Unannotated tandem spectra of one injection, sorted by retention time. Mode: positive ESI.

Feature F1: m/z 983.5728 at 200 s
	983.583;25
	939.579;6
	938.593;20
	937.580;24
	917.605;16
	916.604;71
	915.602;100

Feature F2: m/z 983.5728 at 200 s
	938.575;5
	937.582;12
	917.611;20
	916.604;58
	915.601;100
	727.399;6

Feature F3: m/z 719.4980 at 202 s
	719.505;100
	436.239;14
	435.234;68

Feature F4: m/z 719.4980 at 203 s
	719.507;100
	436.231;2
	435.230;9

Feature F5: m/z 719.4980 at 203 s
	719.505;100
	453.247;2
	436.232;7
	435.234;46
	127.031;3

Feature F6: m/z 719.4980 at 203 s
	453.243;4
	437.234;8
	436.239;25
	435.235;100

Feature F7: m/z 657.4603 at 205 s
	657.469;100
	655.124;1
	653.394;2
	643.485;2
	602.400;3
	318.178;2
	317.173;1

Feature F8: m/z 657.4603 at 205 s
	657.465;100
	602.412;1
	601.401;7
	373.192;5
	319.226;3
	317.182;4
	317.137;2
	293.201;4
	261.113;6

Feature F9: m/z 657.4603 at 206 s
	602.424;18
	602.402;28
	601.412;17
	318.176;14
	317.169;100
	309.274;15
	305.070;13
	261.113;54
	97.101;14
	85.104;29

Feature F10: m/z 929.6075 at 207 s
	929.620;100
	767.581;1

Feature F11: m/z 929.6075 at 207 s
	929.619;100
	923.580;1
	767.690;1
	669.927;1
	449.267;1
	89.056;1

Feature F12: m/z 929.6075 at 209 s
	929.618;100
	926.125;1
	924.778;1
	787.621;1
	767.595;1
	639.406;4
	87.045;2

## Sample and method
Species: Antarctic bacteria
Acquired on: Agilent QTOF
Preparation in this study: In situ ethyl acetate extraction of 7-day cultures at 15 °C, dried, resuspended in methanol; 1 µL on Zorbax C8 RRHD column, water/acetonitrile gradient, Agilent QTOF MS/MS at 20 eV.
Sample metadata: treatment: untreated control; medium: CGA
Title: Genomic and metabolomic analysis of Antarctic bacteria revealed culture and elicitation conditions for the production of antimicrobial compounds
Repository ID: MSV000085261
